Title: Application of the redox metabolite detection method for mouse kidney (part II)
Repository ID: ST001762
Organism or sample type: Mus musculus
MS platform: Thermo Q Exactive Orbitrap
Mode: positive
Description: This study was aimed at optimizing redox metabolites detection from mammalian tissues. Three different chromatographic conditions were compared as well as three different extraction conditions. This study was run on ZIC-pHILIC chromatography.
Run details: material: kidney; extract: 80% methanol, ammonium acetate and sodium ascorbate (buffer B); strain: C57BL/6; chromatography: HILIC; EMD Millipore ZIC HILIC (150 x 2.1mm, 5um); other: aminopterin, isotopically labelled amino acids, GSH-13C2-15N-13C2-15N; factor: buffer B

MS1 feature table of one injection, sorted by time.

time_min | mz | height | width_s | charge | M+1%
10.61 | 392.166 | 6.5e4 | 13 | - | -
10.65 | 243.026 | 6.8e5 | 30 | - | -
10.65 | 434.142 | 6.1e5 | 13 | 1 | 15
10.65 | 263.123 | 5.4e5 | 26 | - | -
10.65 | 402.056 | 5.3e5 | 15 | - | -
10.65 | 384.150 | 3.9e5 | 19 | 1 | 18
10.65 | 306.095 | 2.8e5 | 13 | - | -
10.65 | 305.109 | 2.6e5 | 13 | - | -
10.65 | 109.028 | 2.6e5 | 13 | - | -
10.65 | 284.121 | 2.5e5 | 24 | - | -
10.65 | 212.032 | 2.4e5 | 13 | - | -
10.65 | 170.021 | 2.1e5 | 15 | - | -
10.65 | 303.118 | 2.0e5 | 35 | - | -
10.65 | 401.918 | 1.7e5 | 15 | - | -
10.65 | 473.904 | 1.5e5 | 17 | - | -
10.65 | 145.049 | 1.4e5 | 19 | - | -
10.65 | 278.063 | 1.3e5 | 17 | - | -
10.65 | 246.061 | 1.3e5 | 17 | - | -
10.65 | 424.038 | 1.1e5 | 15 | - | -
10.65 | 279.686 | 8.0e4 | 13 | - | -
10.68 | 335.074 | 4.9e5 | 15 | - | -
10.68 | 283.019 | 4.0e5 | 17 | - | -
10.68 | 325.160 | 3.4e5 | 26 | - | -
10.68 | 283.967 | 1.8e5 | 19 | - | -
10.68 | 353.155 | 1.5e5 | 11 | - | -
10.68 | 430.862 | 1.4e5 | 17 | - | -
10.68 | 314.075 | 1.3e5 | 13 | - | -
10.68 | 398.043 | 1.0e5 | 13 | - | -
10.68 | 321.952 | 9.4e4 | 19 | - | -
10.68 | 207.005 | 7.9e4 | 11 | - | -
10.68 | 260.052 | 7.5e4 | 9 | - | -
10.68 | 308.109 | 7.2e4 | 11 | - | -
10.72 | 263.052 | 2.6e5 | 15 | - | -
10.72 | 290.086 | 1.3e5 | 15 | - | -
10.72 | 279.047 | 1.2e5 | 9 | - | -
10.76 | 226.128 | 5.4e5 | 17 | - | -
10.76 | 887.126 | 2.5e5 | 13 | 1 | 32
10.76 | 653.132 | 1.5e5 | 11 | - | -
10.76 | 271.068 | 1.1e5 | 13 | - | -
10.76 | 318.202 | 8.7e4 | 11 | - | -
10.76 | 76.039 | 7.8e4 | 26 | - | -
10.76 | 90.055 | 6.7e4 | 15 | - | -
10.76 | 219.097 | 6.5e4 | 9 | - | -
10.79 | 383.229 | 1.0e6 | 13 | 1 | 21
10.79 | 380.112 | 7.7e5 | 13 | 1 | 16
10.79 | 333.177 | 5.5e5 | 15 | - | -
10.79 | 522.203 | 5.2e5 | 15 | 1 | 22
10.79 | 459.115 | 3.7e5 | 13 | - | -
10.79 | 360.140 | 2.2e5 | 17 | - | -
10.79 | 297.144 | 2.2e5 | 13 | - | -
10.79 | 444.067 | 2.2e5 | 15 | - | -
10.79 | 304.150 | 2.1e5 | 13 | - | -
10.79 | 312.116 | 1.6e5 | 13 | - | -
10.79 | 512.948 | 1.4e5 | 11 | - | -
10.79 | 290.171 | 1.3e5 | 37 | - | -
10.79 | 746.469 | 1.3e5 | 9 | - | -
10.79 | 588.086 | 1.2e5 | 13 | - | -
10.79 | 318.122 | 9.4e4 | 9 | - | -
10.79 | 127.039 | 8.6e4 | 24 | - | -
10.79 | 398.108 | 8.2e4 | 9 | - | -
10.79 | 241.116 | 7.2e4 | 9 | - | -
10.83 | 561.193 | 1.1e6 | 15 | 1 | 27
10.83 | 348.140 | 6.0e5 | 13 | 1 | 15
10.83 | 339.140 | 4.9e5 | 22 | - | -
10.83 | 527.159 | 4.7e5 | 15 | 1 | 24
10.83 | 289.175 | 4.2e5 | 11 | - | -
10.83 | 304.186 | 2.4e5 | 15 | - | -
10.83 | 261.037 | 2.2e5 | 22 | - | -
10.83 | 346.041 | 2.1e5 | 17 | - | -
10.83 | 112.050 | 1.8e5 | 30 | - | -
10.83 | 414.971 | 1.4e5 | 19 | - | -
10.83 | 84.081 | 1.3e5 | 11 | - | -
10.83 | 279.071 | 1.3e5 | 13 | - | -
10.83 | 310.087 | 1.3e5 | 35 | - | -
10.83 | 125.071 | 1.2e5 | 58 | - | -
10.83 | 316.994 | 1.1e5 | 17 | - | -
10.83 | 191.139 | 1.1e5 | 24 | - | -
10.83 | 330.080 | 1.1e5 | 11 | - | -
10.83 | 386.146 | 9.8e4 | 11 | - | -
10.83 | 528.187 | 9.7e4 | 13 | - | -
10.83 | 106.050 | 9.7e4 | 17 | - | -
10.83 | 378.150 | 9.5e4 | 17 | - | -
10.83 | 151.096 | 9.3e4 | 26 | - | -
10.83 | 157.080 | 9.3e4 | 13 | - | -
10.83 | 530.151 | 9.2e4 | 11 | - | -
10.83 | 296.127 | 8.6e4 | 9 | - | -
10.83 | 233.113 | 8.4e4 | 9 | - | -
10.83 | 397.145 | 7.8e4 | 9 | - | -
10.83 | 171.100 | 7.8e4 | 17 | - | -
10.86 | 233.149 | 1.1e6 | 15 | 1 | 10
10.86 | 231.011 | 1.1e6 | 13 | - | -
10.86 | 300.074 | 9.6e5 | 15 | 1 | 10
10.86 | 275.171 | 8.2e5 | 15 | 1 | 12
10.86 | 219.005 | 6.4e5 | 15 | - | -
10.86 | 273.037 | 5.4e5 | 17 | - | -
10.86 | 237.016 | 5.2e5 | 15 | - | -
10.86 | 377.112 | 4.9e5 | 13 | 1 | 16
10.86 | 279.154 | 3.0e5 | 15 | - | -
10.86 | 313.029 | 2.8e5 | 13 | - | -
10.86 | 260.044 | 2.6e5 | 17 | - | -
10.86 | 130.086 | 1.9e5 | 26 | - | -
10.86 | 226.056 | 1.8e5 | 24 | - | -
10.86 | 140.995 | 1.6e5 | 11 | - | -
10.86 | 746.552 | 1.5e5 | 17 | - | -
10.86 | 214.047 | 1.2e5 | 13 | - | -
10.86 | 497.058 | 1.0e5 | 13 | - | -
10.86 | 191.103 | 9.2e4 | 11 | - | -
10.86 | 226.180 | 8.3e4 | 58 | - | -
10.86 | 411.074 | 8.3e4 | 11 | - | -
10.86 | 159.113 | 7.4e4 | 9 | - | -
10.90 | 219.026 | 8.5e5 | 13 | - | -
10.90 | 453.198 | 6.0e5 | 13 | 1 | 28
10.90 | 308.127 | 4.2e5 | 15 | - | -
10.90 | 246.144 | 3.8e5 | 30 | - | -
10.90 | 411.114 | 3.0e5 | 17 | - | -
10.90 | 279.112 | 2.3e5 | 15 | - | -
10.90 | 336.104 | 2.3e5 | 11 | - | -
10.90 | 469.050 | 2.2e5 | 15 | - | -
10.90 | 244.079 | 2.1e5 | 13 | - | -
10.90 | 303.047 | 2.0e5 | 22 | - | -
10.90 | 310.176 | 2.0e5 | 11 | - | -
10.90 | 235.128 | 1.9e5 | 13 | - | -
10.90 | 246.985 | 1.8e5 | 13 | - | -
10.90 | 391.147 | 1.7e5 | 13 | - | -
10.90 | 423.118 | 1.1e5 | 9 | - | -
10.90 | 97.028 | 1.0e5 | 19 | - | -
10.90 | 86.060 | 1.0e5 | 37 | - | -
10.90 | 237.028 | 9.5e4 | 19 | - | -
10.90 | 627.950 | 8.3e4 | 9 | - | -
10.90 | 282.100 | 6.7e4 | 9 | - | -
10.94 | 273.144 | 3.1e5 | 15 | - | -
10.94 | 255.101 | 2.1e5 | 13 | - | -
10.94 | 147.113 | 2.1e5 | 37 | - | -
10.94 | 421.156 | 2.0e5 | 13 | - | -
10.94 | 391.102 | 1.4e5 | 13 | - | -
10.94 | 404.214 | 1.3e5 | 15 | - | -
10.94 | 710.035 | 1.3e5 | 15 | - | -
10.94 | 384.176 | 1.0e5 | 13 | - | -
10.94 | 266.069 | 7.8e4 | 9 | - | -
10.94 | 219.017 | 6.8e4 | 13 | - | -
10.97 | 589.045 | 6.7e5 | 15 | 1 | 16
10.97 | 562.155 | 4.3e5 | 15 | 1 | 23
10.97 | 257.124 | 4.0e5 | 17 | - | -
10.97 | 400.146 | 4.0e5 | 15 | - | -
10.97 | 529.971 | 3.4e5 | 26 | 1 | 30
10.97 | 261.144 | 2.6e5 | 17 | - | -
10.97 | 654.061 | 2.4e5 | 11 | - | -
10.97 | 315.095 | 2.1e5 | 17 | - | -
10.97 | 176.037 | 1.8e5 | 13 | - | -
10.97 | 399.081 | 1.6e5 | 13 | - | -
10.97 | 426.991 | 1.6e5 | 15 | - | -
10.97 | 570.999 | 1.5e5 | 19 | - | -
10.97 | 450.208 | 1.5e5 | 9 | - | -
10.97 | 567.062 | 1.4e5 | 15 | - | -
10.97 | 330.166 | 1.4e5 | 15 | - | -
10.97 | 426.035 | 1.3e5 | 9 | - | -
10.97 | 366.133 | 1.2e5 | 15 | - | -
10.97 | 304.161 | 1.2e5 | 22 | - | -
10.97 | 333.086 | 1.2e5 | 19 | - | -
10.97 | 335.181 | 1.1e5 | 9 | - | -
10.97 | 390.104 | 1.0e5 | 9 | - | -
10.97 | 708.081 | 9.8e4 | 11 | - | -
10.97 | 337.160 | 9.4e4 | 19 | - | -
10.97 | 296.160 | 9.3e4 | 9 | - | -
10.97 | 244.066 | 9.2e4 | 9 | - | -
10.97 | 457.203 | 7.9e4 | 11 | - | -
10.97 | 307.026 | 6.9e4 | 15 | - | -
10.97 | 140.126 | 6.6e4 | 9 | - | -
11.01 | 261.180 | 1.7e5 | 15 | - | -
11.01 | 295.150 | 1.7e5 | 30 | - | -
11.01 | 274.014 | 1.6e5 | 19 | - | -
11.01 | 611.026 | 1.5e5 | 9 | - | -
11.01 | 282.145 | 1.2e5 | 11 | - | -
11.01 | 191.066 | 1.2e5 | 15 | - | -
11.01 | 271.140 | 1.1e5 | 17 | - | -
11.01 | 150.112 | 7.8e4 | 11 | - | -
11.01 | 455.153 | 6.9e4 | 9 | - | -
11.04 | 391.182 | 1.6e5 | 26 | - | -
11.04 | 333.140 | 1.0e5 | 11 | - | -
11.04 | 610.184 | 8.1e4 | 52 | - | -
11.08 | 298.096 | 9.0e5 | 13 | - | -
11.08 | 220.081 | 8.4e5 | 11 | - | -
11.08 | 664.116 | 7.0e5 | 9 | - | -
11.08 | 216.063 | 6.3e5 | 13 | - | -
11.08 | 134.045 | 5.8e5 | 13 | - | -
11.08 | 252.107 | 5.1e5 | 11 | - | -
11.08 | 332.561 | 5.0e5 | 11 | - | -
11.08 | 180.086 | 4.8e5 | 13 | - | -
11.08 | 104.103 | 4.7e5 | 9 | - | -
11.08 | 160.133 | 4.7e5 | 11 | - | -
11.08 | 305.134 | 4.7e5 | 6 | - | -
11.08 | 506.099 | 4.5e5 | 19 | - | -
11.08 | 116.070 | 3.9e5 | 13 | - | -
11.08 | 336.087 | 3.6e5 | 13 | - | -
11.08 | 144.065 | 3.2e5 | 28 | - | -
11.08 | 173.021 | 3.2e5 | 13 | - | -
11.08 | 90.055 | 3.1e5 | 13 | - | -
11.08 | 296.097 | 2.9e5 | 9 | - | -
11.08 | 131.053 | 2.1e5 | 13 | - | -
11.08 | 97.028 | 1.6e5 | 15 | - | -
11.08 | 265.139 | 1.5e5 | 15 | - | -
11.08 | 425.044 | 1.4e5 | 15 | - | -
11.08 | 429.040 | 1.3e5 | 17 | - | -
11.08 | 131.118 | 1.1e5 | 15 | - | -
11.08 | 356.106 | 9.9e4 | 11 | - | -
11.08 | 203.183 | 8.5e4 | 11 | - | -
11.08 | 165.088 | 8.4e4 | 17 | - | -
11.08 | 157.122 | 6.9e4 | 13 | - | -
11.12 | 307.150 | 3.0e5 | 32 | - | -
11.12 | 251.185 | 1.0e5 | 72 | - | -
11.12 | 160.060 | 9.5e4 | 11 | - | -
11.12 | 72.081 | 7.4e4 | 15 | - | -
11.12 | 182.085 | 6.6e4 | 9 | - | -
11.15 | 405.161 | 1.1e6 | 13 | 1 | 17
11.15 | 152.056 | 1.0e6 | 15 | - | -
11.15 | 305.181 | 7.6e5 | 15 | - | -
11.15 | 403.171 | 7.1e5 | 13 | - | -
11.15 | 727.123 | 5.8e5 | 11 | 1 | 31
11.15 | 288.155 | 4.4e5 | 17 | - | -
11.15 | 715.219 | 4.0e5 | 13 | - | -
11.15 | 721.172 | 3.7e5 | 9 | - | -
11.15 | 483.182 | 3.3e5 | 15 | - | -
11.15 | 290.145 | 2.5e5 | 13 | - | -
11.15 | 442.042 | 2.2e5 | 15 | - | -
11.15 | 182.081 | 1.9e5 | 15 | - | -
11.15 | 402.077 | 1.9e5 | 11 | - | -
11.15 | 402.021 | 1.5e5 | 13 | - | -
11.15 | 293.170 | 1.4e5 | 28 | - | -
11.15 | 408.029 | 1.4e5 | 11 | - | -
11.15 | 448.167 | 1.3e5 | 11 | - | -
11.15 | 569.201 | 1.2e5 | 13 | - | -
11.15 | 391.145 | 9.8e4 | 9 | - | -
11.19 | 280.091 | 1.1e6 | 6 | - | -
11.19 | 334.124 | 8.9e5 | 17 | 1 | 10
11.19 | 114.066 | 8.4e5 | 11 | - | -
11.19 | 362.083 | 7.4e5 | 6 | - | -
11.19 | 190.107 | 5.9e5 | 153 | - | -
11.19 | 133.080 | 5.8e5 | 11 | - | -
11.19 | 347.167 | 5.4e5 | 13 | - | -
11.19 | 97.991 | 4.9e5 | 322 | - | -
11.19 | 238.092 | 4.8e5 | 11 | - | -
11.19 | 262.050 | 4.4e5 | 32 | - | -
11.19 | 204.123 | 4.0e5 | 11 | - | -
11.19 | 148.080 | 3.4e5 | 11 | - | -
11.19 | 323.144 | 3.2e5 | 11 | - | -
11.19 | 538.083 | 3.1e5 | 15 | - | -
11.19 | 228.196 | 3.0e5 | 510 | - | -
11.19 | 247.165 | 2.7e5 | 13 | - | -
11.19 | 505.084 | 2.4e5 | 13 | - | -
11.19 | 84.044 | 2.3e5 | 15 | - | -
11.19 | 506.006 | 1.6e5 | 11 | - | -
11.19 | 171.100 | 1.2e5 | 26 | - | -
11.19 | 153.091 | 8.5e4 | 15 | - | -
11.19 | 505.164 | 8.4e4 | 9 | - | -
11.19 | 240.142 | 7.7e4 | 15 | - | -
11.22 | 766.064 | 4.1e5 | 13 | - | -
11.22 | 375.115 | 1.8e5 | 13 | - | -
11.22 | 82.675 | 1.7e5 | 15 | - | -
11.22 | 90.091 | 1.6e5 | 30 | - | -
11.22 | 186.149 | 1.3e5 | 50 | - | -
11.22 | 328.011 | 1.1e5 | 24 | - | -
11.26 | 104.103 | 9.9e5 | 15 | - | -
11.26 | 225.016 | 3.6e5 | 13 | - | -
11.26 | 261.155 | 3.5e5 | 17 | - | -
11.26 | 348.140 | 3.4e5 | 15 | - | -
11.26 | 278.063 | 3.3e5 | 15 | - | -
11.26 | 283.019 | 2.8e5 | 15 | - | -
11.26 | 790.152 | 2.5e5 | 9 | - | -
11.26 | 127.039 | 2.4e5 | 13 | - | -
11.26 | 234.144 | 2.4e5 | 19 | - | -
11.26 | 301.079 | 2.1e5 | 13 | - | -
11.26 | 227.115 | 1.9e5 | 15 | - | -
11.26 | 401.119 | 1.8e5 | 13 | - | -
11.26 | 124.059 | 1.6e5 | 28 | - | -
11.26 | 339.059 | 1.5e5 | 15 | - | -
11.26 | 746.384 | 1.4e5 | 9 | - | -
11.26 | 484.018 | 1.4e5 | 15 | - | -
11.26 | 342.090 | 1.3e5 | 13 | - | -
11.26 | 82.674 | 1.2e5 | 15 | - | -
11.26 | 622.034 | 1.2e5 | 13 | - | -
11.26 | 400.227 | 1.2e5 | 11 | - | -
11.30 | 104.110 | 1.1e6 | 17 | - | -
11.30 | 187.000 | 5.6e5 | 15 | - | -
11.30 | 337.171 | 3.5e5 | 13 | - | -
11.30 | 392.166 | 3.4e5 | 19 | - | -
11.30 | 88.076 | 3.0e5 | 74 | - | -
11.30 | 352.117 | 3.0e5 | 13 | 1 | 39
11.30 | 431.103 | 2.8e5 | 13 | - | -
11.30 | 243.026 | 2.7e5 | 17 | - | -
11.30 | 606.131 | 2.2e5 | 13 | - | -
11.30 | 259.140 | 1.7e5 | 15 | - | -
11.30 | 355.234 | 1.4e5 | 15 | - | -
11.30 | 86.060 | 1.2e5 | 46 | - | -
11.30 | 317.146 | 7.2e4 | 9 | - | -
11.33 | 483.015 | 1.1e6 | 15 | - | -
11.33 | 399.224 | 6.5e5 | 13 | - | -
11.33 | 465.053 | 6.5e5 | 15 | - | -
11.33 | 485.010 | 6.4e5 | 17 | - | -
11.33 | 104.135 | 6.2e5 | 13 | - | -
11.33 | 320.108 | 5.7e5 | 17 | - | -
11.33 | 399.144 | 5.2e5 | 43 | 1 | 22
11.33 | 235.128 | 4.6e5 | 15 | - | -
11.33 | 298.052 | 3.9e5 | 15 | - | -
11.33 | 104.117 | 3.1e5 | 19 | - | -
11.33 | 471.059 | 2.8e5 | 15 | - | -
11.33 | 104.097 | 2.4e5 | 6 | - | -
11.33 | 306.129 | 2.1e5 | 17 | - | -
11.33 | 152.071 | 1.8e5 | 63 | - | -
11.33 | 130.086 | 1.7e5 | 15 | - | -
11.33 | 275.135 | 1.7e5 | 19 | - | -
11.33 | 282.111 | 1.4e5 | 13 | - | -
11.33 | 333.058 | 1.3e5 | 15 | - | -
11.33 | 503.103 | 1.2e5 | 11 | - | -
11.33 | 746.468 | 1.2e5 | 17 | - | -
11.33 | 434.335 | 1.1e5 | 9 | - | -
11.33 | 538.163 | 1.1e5 | 11 | - | -
11.33 | 436.342 | 1.1e5 | 144 | - | -
11.33 | 487.006 | 9.9e4 | 9 | - | -
11.33 | 260.196 | 9.6e4 | 17 | - | -
11.33 | 227.100 | 8.5e4 | 9 | - | -
11.33 | 200.184 | 8.1e4 | 61 | - | -
11.33 | 122.027 | 7.3e4 | 13 | - | -
11.33 | 488.190 | 7.3e4 | 9 | - | -
11.37 | 299.085 | 7.9e5 | 15 | - | -
11.37 | 385.208 | 7.7e5 | 13 | - | -
11.37 | 669.162 | 7.1e5 | 11 | 1 | 23
11.37 | 106.111 | 6.5e5 | 26 | - | -
11.37 | 691.144 | 2.8e5 | 13 | - | -
11.37 | 148.114 | 2.5e5 | 26 | - | -
11.37 | 244.071 | 2.0e5 | 13 | - | -
11.37 | 519.170 | 1.9e5 | 13 | - | -
11.37 | 325.143 | 1.7e5 | 22 | - | -
11.37 | 404.025 | 1.4e5 | 15 | - | -
11.37 | 392.055 | 1.1e5 | 13 | - | -
11.37 | 189.134 | 1.1e5 | 17 | - | -
11.37 | 104.223 | 7.8e4 | 11 | - | -
11.40 | 145.097 | 1.0e6 | 17 | - | -
11.40 | 128.070 | 6.2e5 | 22 | - | -
11.40 | 249.144 | 2.4e5 | 19 | - | -
11.40 | 104.096 | 2.1e5 | 22 | - | -
11.40 | 104.119 | 1.8e5 | 9 | - | -
11.40 | 104.097 | 1.7e5 | 13 | - | -
11.40 | 104.118 | 1.6e5 | 17 | - | -
11.40 | 343.033 | 1.5e5 | 17 | - | -
11.40 | 356.167 | 1.3e5 | 13 | - | -
11.40 | 207.159 | 1.2e5 | 24 | - | -
11.40 | 727.206 | 1.2e5 | 11 | - | -
11.40 | 467.048 | 9.9e4 | 13 | - | -
11.40 | 214.180 | 8.5e4 | 9 | - | -
11.40 | 369.213 | 8.2e4 | 9 | - | -
11.40 | 299.031 | 7.7e4 | 9 | - | -
11.44 | 507.123 | 8.0e5 | 17 | 1 | 14
11.44 | 537.099 | 6.9e5 | 13 | 2 | 42
11.44 | 104.112 | 5.8e5 | 22 | - | -
11.44 | 104.078 | 5.2e5 | 24 | - | -
11.44 | 104.115 | 2.2e5 | 24 | - | -
11.44 | 384.093 | 1.9e5 | 19 | - | -
11.44 | 274.139 | 1.9e5 | 13 | - | -
11.44 | 315.058 | 1.7e5 | 15 | - | -
11.44 | 250.050 | 1.2e5 | 11 | - | -
11.44 | 384.106 | 1.0e5 | 13 | - | -
11.44 | 349.083 | 1.0e5 | 13 | - | -
11.44 | 281.021 | 1.0e5 | 13 | - | -
11.44 | 368.425 | 8.9e4 | 15 | - | -
11.48 | 233.124 | 1.0e6 | 15 | 1 | 12
11.48 | 263.087 | 4.4e5 | 15 | - | -
11.48 | 287.037 | 3.6e5 | 22 | - | -
11.48 | 104.113 | 2.8e5 | 26 | - | -
11.48 | 321.051 | 2.3e5 | 17 | - | -
11.48 | 346.126 | 2.3e5 | 15 | - | -
11.48 | 553.169 | 2.0e5 | 13 | - | -
11.48 | 89.107 | 1.6e5 | 19 | - | -
11.48 | 322.047 | 1.6e5 | 17 | - | -
11.48 | 182.084 | 9.4e4 | 33 | - | -
11.51 | 192.050 | 8.1e5 | 13 | - | -
11.51 | 287.135 | 6.1e5 | 17 | - | -
11.51 | 332.108 | 4.6e5 | 15 | - | -
11.51 | 306.093 | 2.3e5 | 13 | - | -
11.51 | 269.116 | 2.2e5 | 17 | - | -
11.51 | 281.030 | 2.1e5 | 17 | - | -
11.51 | 385.015 | 2.0e5 | 24 | - | -
11.51 | 314.095 | 1.9e5 | 9 | - | -
11.51 | 529.104 | 1.5e5 | 13 | - | -
11.51 | 263.143 | 1.5e5 | 20 | - | -
11.51 | 575.151 | 1.4e5 | 13 | - | -
11.51 | 689.047 | 1.1e5 | 13 | - | -
11.51 | 689.278 | 1.1e5 | 9 | - | -
11.51 | 746.387 | 1.1e5 | 8 | - | -
11.51 | 139.018 | 1.1e5 | 469 | - | -
11.51 | 328.075 | 1.0e5 | 11 | - | -
11.51 | 378.997 | 9.8e4 | 13 | - | -
11.51 | 411.235 | 9.5e4 | 11 | - | -
11.55 | 309.129 | 1.0e6 | 9 | - | -
11.55 | 162.076 | 8.3e5 | 11 | - | -
11.55 | 118.061 | 7.2e5 | 9 | - | -
11.55 | 261.037 | 6.4e5 | 35 | - | -
11.55 | 310.113 | 6.3e5 | 9 | - | -
11.55 | 191.102 | 5.8e5 | 17 | - | -
11.55 | 230.096 | 5.4e5 | 9 | - | -
11.55 | 342.139 | 5.3e5 | 9 | - | -
